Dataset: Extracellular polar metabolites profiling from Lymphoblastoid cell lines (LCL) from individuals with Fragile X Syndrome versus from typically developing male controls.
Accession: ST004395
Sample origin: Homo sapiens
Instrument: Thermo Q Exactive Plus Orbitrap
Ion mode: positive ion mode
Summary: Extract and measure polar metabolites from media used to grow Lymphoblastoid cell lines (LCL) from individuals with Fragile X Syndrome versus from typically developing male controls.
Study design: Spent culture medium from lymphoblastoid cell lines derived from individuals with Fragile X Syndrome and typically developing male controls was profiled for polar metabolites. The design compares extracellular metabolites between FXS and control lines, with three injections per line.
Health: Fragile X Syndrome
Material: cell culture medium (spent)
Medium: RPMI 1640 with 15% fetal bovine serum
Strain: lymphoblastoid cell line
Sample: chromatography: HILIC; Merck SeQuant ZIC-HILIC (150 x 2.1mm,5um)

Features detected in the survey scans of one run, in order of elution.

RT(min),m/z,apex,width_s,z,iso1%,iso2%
9.41,283.122,3.4e4,15,-,-,-
9.44,122.027,1.4e5,15,-,-,-
9.44,242.029,1.1e5,13,-,-,-
9.44,195.025,1.1e5,12,-,-,-
9.44,130.164,3.3e4,12,-,-,-
9.46,360.977,1.1e5,6,-,-,-
9.46,382.958,1.0e5,6,-,-,-
9.46,309.165,7.2e4,9,-,-,-
9.46,153.999,6.5e4,16,-,-,-
9.46,235.092,5.6e4,15,-,-,-
9.46,171.096,5.6e4,16,-,-,-
9.49,458.953,7.8e4,6,-,-,-
9.49,416.909,6.8e4,6,-,-,-
9.49,294.090,5.4e4,16,-,-,-
9.49,396.922,4.5e4,6,-,-,-
9.49,191.139,4.5e4,19,-,-,-
9.49,74.024,4.4e4,12,-,-,-
9.49,183.149,3.5e4,13,-,-,-
9.51,309.053,9.3e4,6,-,-,-
9.51,130.154,3.9e4,17,-,-,-
9.51,977.780,3.8e4,16,-,-,-
9.51,143.118,3.7e4,15,-,-,-
9.54,394.927,9.7e4,9,-,-,-
9.54,262.103,8.6e4,10,-,-,-
9.54,190.050,4.6e4,16,-,-,-
9.54,212.084,4.5e4,44,-,-,-
9.54,200.201,4.3e4,45,-,-,-
9.54,138.091,4.2e4,22,-,-,-
9.56,259.092,1.0e5,10,-,-,-
9.56,188.091,4.5e4,22,-,-,-
9.56,180.138,3.0e4,12,-,-,-
9.56,186.112,2.9e4,13,-,-,-
9.58,86.084,4.7e4,9,-,-,-
9.58,107.060,4.2e4,12,-,-,-
9.58,94.045,4.2e4,12,-,-,-
9.58,202.107,3.7e4,17,-,-,-
9.61,98.984,1.0e5,16,-,-,-
9.61,314.268,3.5e4,22,-,-,-
9.63,461.917,3.6e5,14,-,-,-
9.63,416.860,3.4e5,13,-,-,-
9.63,336.893,1.6e5,17,-,-,-
9.63,238.952,7.8e4,71,-,-,-
9.63,255.097,6.1e4,14,-,-,-
9.63,318.202,5.7e4,9,-,-,-
9.63,173.165,5.4e4,62,-,-,-
9.63,601.850,5.0e4,10,-,-,-
9.63,358.934,4.4e4,24,-,-,-
9.63,309.973,4.2e4,17,-,-,-
9.63,173.092,3.9e4,13,-,-,-
9.63,521.884,3.6e4,9,-,-,-
9.63,117.066,3.3e4,20,-,-,-
9.63,210.196,2.6e4,10,-,-,-
9.66,126.055,2.5e5,23,-,-,-
9.66,133.061,1.7e5,32,-,-,-
9.66,335.931,8.3e4,46,-,-,-
9.66,136.062,7.4e4,23,-,-,-
9.66,182.081,6.6e4,36,-,-,-
9.66,122.060,5.4e4,25,-,-,-
9.66,334.933,5.2e4,40,-,-,-
9.66,149.071,4.8e4,13,-,-,-
9.66,578.774,4.4e4,12,-,-,-
9.66,238.070,4.4e4,12,-,-,-
9.66,150.091,3.3e4,46,-,-,-
9.66,165.102,3.2e4,10,-,-,-
9.68,460.823,2.0e5,20,-,-,-
9.68,276.155,8.6e4,10,-,-,-
9.68,359.930,5.1e4,20,-,-,-
9.68,198.079,5.1e4,16,-,-,-
9.68,256.081,3.9e4,10,-,-,-
9.68,121.040,3.1e4,14,-,-,-
9.70,414.883,3.3e5,27,-,-,-
9.70,293.907,5.8e4,40,-,-,-
9.70,162.076,5.1e4,23,-,-,-
9.70,140.037,4.2e4,17,-,-,-
9.70,148.087,4.1e4,7,-,-,-
9.70,324.216,3.8e4,22,-,-,-
9.70,215.102,3.7e4,10,-,-,-
9.73,134.045,1.5e5,22,-,-,-
9.73,223.074,9.6e4,14,-,-,-
9.73,456.839,9.6e4,22,-,-,-
9.73,154.086,7.4e4,23,-,-,-
9.73,196.064,6.6e4,29,-,-,-
9.73,353.137,6.1e4,14,-,-,-
9.73,416.881,6.0e4,23,-,-,-
9.73,83.050,5.4e4,26,-,-,-
9.73,482.805,5.3e4,19,-,-,-
9.73,498.808,4.8e4,13,-,-,-
9.73,155.081,4.1e4,22,-,-,-
9.75,247.139,1.6e5,13,-,-,-
9.75,167.081,9.1e4,120,-,-,-
9.75,120.966,6.9e4,37,-,-,-
9.78,403.083,1.2e5,13,-,-,-
9.78,385.072,6.6e4,13,-,-,-
9.78,169.133,4.9e4,61,-,-,-
9.78,285.200,4.7e4,14,-,-,-
9.80,310.113,1.4e5,9,-,-,-
9.80,206.102,8.8e4,10,-,-,-
9.80,381.951,6.4e4,23,-,-,-
9.80,133.086,4.0e4,52,-,-,-
9.80,294.904,3.6e4,20,-,-,-
